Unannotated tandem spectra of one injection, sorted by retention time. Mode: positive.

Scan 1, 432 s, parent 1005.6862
Trace (<5%): [480.345; 507.365; 526.368; 547.357]
Minor (5-25%): [104.111; 184.076; 525.376; 546.351]
Dominant (>60%): [524.372]

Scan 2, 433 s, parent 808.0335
Trace (<5%): [488.284]
Minor (5-25%): [104.112; 184.075; 487.277; 548.351]
Major (25-60%): [547.353]
Dominant (>60%): [546.352]

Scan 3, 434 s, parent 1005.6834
Trace (<5%): [526.382; 547.353; 548.356]
Minor (5-25%): [104.111; 184.072; 480.341; 546.352]
Major (25-60%): [525.372]
Dominant (>60%): [524.370]

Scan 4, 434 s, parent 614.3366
Minor (5-25%): [102.060; 104.111; 107.094; 140.073; 146.984; 275.969; 317.213; 465.228; 488.222; 489.305; 546.354; 547.359]
Major (25-60%): [488.278]
Dominant (>60%): [487.279]

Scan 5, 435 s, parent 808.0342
Trace (<5%): [487.273; 488.273; 524.367; 548.356; 622.503; 804.547; 805.552]
Minor (5-25%): [104.112]
Major (25-60%): [184.075; 547.354]
Dominant (>60%): [546.351]

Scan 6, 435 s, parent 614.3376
Minor (5-25%): [140.068; 146.984; 255.127; 341.301; 462.257; 465.183; 465.234; 486.376; 488.281; 489.283; 547.343]
Major (25-60%): [104.111; 546.345]
Dominant (>60%): [487.277]

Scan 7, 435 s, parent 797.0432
Minor (5-25%): [184.075; 203.106; 334.190; 487.268; 504.291; 524.327; 525.369; 526.378; 548.350; 614.330]
Major (25-60%): [104.112; 547.353]
Dominant (>60%): [524.369; 546.350]

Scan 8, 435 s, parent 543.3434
Trace (<5%): [86.100; 341.302]
Minor (5-25%): [146.984; 488.276]
Major (25-60%): [104.111]
Dominant (>60%): [487.277]

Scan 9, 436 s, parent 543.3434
Trace (<5%): [86.102; 146.984; 341.303]
Minor (5-25%): [488.277]
Major (25-60%): [104.111]
Dominant (>60%): [487.276]

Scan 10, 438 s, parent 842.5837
Minor (5-25%): [104.111; 140.076; 146.979; 173.024; 313.162; 321.101; 367.176; 429.113; 488.249; 488.281; 524.367]
Major (25-60%): [487.277; 547.351]
Dominant (>60%): [546.351]

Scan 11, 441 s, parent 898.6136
Trace (<5%): [104.077; 133.085; 173.074; 405.127; 421.203; 488.283; 524.380; 548.353; 572.363; 578.263]
Minor (5-25%): [104.112; 547.362]
Major (25-60%): [487.281]
Dominant (>60%): [546.353]

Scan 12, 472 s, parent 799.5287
Minor (5-25%): [99.045; 179.175; 185.076; 241.124; 270.966; 377.213; 379.211; 379.274; 621.508; 650.514; 797.589]
Major (25-60%): [378.268]
Dominant (>60%): [184.075; 377.262]

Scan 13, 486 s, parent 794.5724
Minor (5-25%): [90.068; 123.120; 133.085; 137.060; 146.984; 185.077; 199.025; 258.108; 300.996; 315.005; 463.226; 606.548; 651.533]
Dominant (>60%): [184.077]

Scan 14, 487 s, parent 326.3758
Minor (5-25%): [184.207; 187.226]
Dominant (>60%): [186.223; 326.375]

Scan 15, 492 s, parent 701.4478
Trace (<5%): [251.126; 375.219]
Minor (5-25%): [184.074; 374.213]
Dominant (>60%): [373.210]

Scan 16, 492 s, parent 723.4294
Trace (<5%): [177.025; 261.110; 284.182; 352.234; 529.242; 561.384; 579.514; 665.328; 666.475]
Minor (5-25%): [177.111; 373.155]
Major (25-60%): [374.215]
Dominant (>60%): [184.074; 373.210]

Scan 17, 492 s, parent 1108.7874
Trace (<5%): [181.121; 721.613; 780.449; 783.564]
Minor (5-25%): [721.470; 722.475; 782.556]
Dominant (>60%): [780.552; 781.550]

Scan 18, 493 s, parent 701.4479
Trace (<5%): [130.098; 133.091; 134.997; 150.023; 191.177; 197.077; 226.944; 302.212; 351.167; 457.168]
Minor (5-25%): [374.214; 375.218]
Major (25-60%): [184.075]
Dominant (>60%): [373.210]

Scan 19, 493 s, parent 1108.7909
Trace (<5%): [282.979; 512.175; 721.488; 721.546; 784.570]
Minor (5-25%): [569.187; 723.485; 782.564; 806.566]
Major (25-60%): [781.553]
Dominant (>60%): [780.552]

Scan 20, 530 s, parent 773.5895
Trace (<5%): [133.089; 185.080; 190.154; 217.055; 235.157; 489.259]
Minor (5-25%): [103.080; 146.980; 164.012; 186.084; 237.113; 245.150; 285.174]
Dominant (>60%): [184.076]

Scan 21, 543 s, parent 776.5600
Minor (5-25%): [164.995; 177.117; 185.077; 385.273; 386.275; 392.288; 637.551; 638.560; 732.495]
Major (25-60%): [575.500]
Dominant (>60%): [146.984; 184.073; 597.479; 721.470]

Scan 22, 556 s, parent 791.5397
Trace (<5%): [146.987; 147.104; 186.080; 192.130; 652.521; 653.550; 747.494; 780.554]
Minor (5-25%): [164.015; 185.079; 605.542; 606.558; 612.508]
Dominant (>60%): [184.074]

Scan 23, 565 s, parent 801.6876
Trace (<5%): [87.049; 203.161; 238.233; 379.284; 391.222]
Minor (5-25%): [133.092; 146.984; 164.010; 185.074; 191.131; 359.203; 367.162; 621.484]
Dominant (>60%): [184.074]

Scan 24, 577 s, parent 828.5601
Minor (5-25%): [146.986; 147.097; 165.119; 177.114; 206.158; 208.001; 307.204; 309.150; 413.257; 672.587; 824.575]
Major (25-60%): [649.517; 773.503]
Dominant (>60%): [184.073]

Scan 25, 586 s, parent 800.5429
Minor (5-25%): [89.068; 133.094; 143.100; 146.982; 164.009; 177.113; 181.092; 191.127; 434.945; 460.876; 621.489; 798.496; 800.538]
Dominant (>60%): [184.074]

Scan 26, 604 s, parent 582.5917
Minor (5-25%): [113.067; 156.958; 163.070; 181.083; 194.092; 277.124; 283.285; 293.179; 300.309; 309.140; 538.540]
Major (25-60%): [281.296; 299.303]
Dominant (>60%): [282.278]

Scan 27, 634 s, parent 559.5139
Trace (<5%): [86.100; 93.073; 139.074; 216.914; 231.063; 282.256; 299.116; 313.058; 350.889; 386.166]
Minor (5-25%): [135.005; 158.968; 176.066]
Dominant (>60%): [559.512]

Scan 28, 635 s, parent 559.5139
Trace (<5%): [90.982; 176.069; 231.138; 251.145; 261.160; 356.123; 371.153; 423.205; 485.392]
Minor (5-25%): [135.003; 158.965; 226.952; 237.106]
Dominant (>60%): [559.511]

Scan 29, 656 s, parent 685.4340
Minor (5-25%): [90.981; 135.003; 205.150; 210.150; 217.010; 226.950; 237.105; 292.160; 317.206; 326.161; 335.164; 405.213; 683.522]
Dominant (>60%): [685.435]

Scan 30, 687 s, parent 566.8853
Minor (5-25%): [97.067; 123.041; 158.967; 179.063; 181.086; 195.100; 235.131; 255.136; 294.942; 295.162; 319.026; 362.923; 365.184]
Dominant (>60%): [226.954]

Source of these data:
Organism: Mus musculus
MS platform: maXis 4G
Extract: methanol-water (7:3)
Treatment: taurocholic acid gavage
Material: stomach
Dataset: Bile acids gavage experiment
